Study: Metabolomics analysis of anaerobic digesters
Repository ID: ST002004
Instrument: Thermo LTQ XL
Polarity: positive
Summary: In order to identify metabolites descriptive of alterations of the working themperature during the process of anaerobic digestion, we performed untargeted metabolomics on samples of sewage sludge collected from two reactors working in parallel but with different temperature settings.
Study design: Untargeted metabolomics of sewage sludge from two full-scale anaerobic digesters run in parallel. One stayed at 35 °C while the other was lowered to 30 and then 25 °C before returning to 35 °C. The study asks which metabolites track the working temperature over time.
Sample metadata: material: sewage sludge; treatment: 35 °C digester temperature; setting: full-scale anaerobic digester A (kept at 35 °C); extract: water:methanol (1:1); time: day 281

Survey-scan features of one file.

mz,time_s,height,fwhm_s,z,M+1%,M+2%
60.044,1442,3.1e5,5,-,-,-
83.060,1442,9.0e3,36,-,-,-
146.094,1443,1.0e4,18,-,-,-
165.109,1444,1.8e5,10,-,-,-
96.921,1444,8.7e3,11,-,-,-
79.989,1445,4.1e5,8,-,-,-
64.015,1445,1.8e5,22,-,-,-
164.106,1445,3.6e4,5,-,-,-
178.125,1446,1.3e4,34,-,-,-
104.106,1446,7.2e3,19,-,-,-
411.322,1447,8.5e3,16,-,-,-
267.171,1447,8.3e3,47,-,-,-
164.121,1447,8.4e3,7,-,-,-
164.125,1448,7.2e3,12,-,-,-
397.294,1449,7.6e3,12,-,-,-
112.895,1451,2.9e4,79,-,-,-
325.072,1451,1.2e4,15,-,-,-
96.921,1451,1.1e4,8,-,-,-
60.044,1452,3.5e5,5,-,-,-
165.109,1453,1.5e5,6,-,-,-
286.118,1453,1.7e4,21,-,-,-
345.169,1453,7.2e3,42,-,-,-
88.075,1455,7.9e4,131,-,-,-
60.044,1458,3.4e5,4,-,-,-
358.367,1458,8.8e3,63,-,-,-
164.113,1458,3.7e4,9,-,-,-
325.071,1459,1.0e4,4,-,-,-
164.119,1459,9.6e3,11,-,-,-
60.044,1460,3.3e5,5,-,-,-
165.109,1460,1.4e5,22,-,-,-
286.107,1460,1.4e4,39,-,-,-
286.121,1460,9.8e3,13,-,-,-
146.095,1460,8.2e3,6,-,-,-
267.171,1460,7.6e3,21,-,-,-
224.127,1461,7.1e3,28,-,-,-
268.099,1463,7.2e3,7,-,-,-
64.015,1464,1.6e5,19,-,-,-
325.072,1464,1.4e4,33,-,-,-
96.921,1466,1.1e4,24,-,-,-
81.044,1466,9.9e3,19,-,-,-
164.106,1467,4.6e4,10,-,-,-
146.980,1468,8.9e3,13,-,-,-
123.091,1469,1.5e5,12,-,-,-
60.044,1470,3.3e5,12,-,-,-
195.122,1470,2.5e4,4,-,-,-
81.987,1470,2.1e4,14,-,-,-
419.276,1470,1.6e4,5,-,-,-
512.415,1470,7.1e3,7,-,-,-
151.096,1470,7.1e3,28,-,-,-
325.069,1471,8.5e3,8,-,-,-
101.070,1476,9.3e4,40,-,-,-
166.115,1476,8.7e3,33,-,-,-
59.061,1477,1.3e4,6,-,-,-
79.989,1478,3.9e5,7,1,2,5
222.163,1478,9.9e3,21,-,-,-
104.992,1478,9.7e3,12,-,-,-
164.079,1478,7.7e3,30,-,-,-
79.989,1480,3.8e5,3,-,-,-
286.108,1481,1.3e4,10,-,-,-
60.044,1482,3.4e5,4,-,-,-
286.119,1482,1.5e4,4,-,-,-
164.120,1483,8.5e3,16,-,-,-
124.087,1483,7.3e3,6,-,-,-
79.989,1484,3.8e5,5,1,1,-
503.376,1485,7.5e3,44,-,-,-
96.921,1486,1.3e4,18,-,-,-
83.060,1489,8.3e3,13,-,-,-
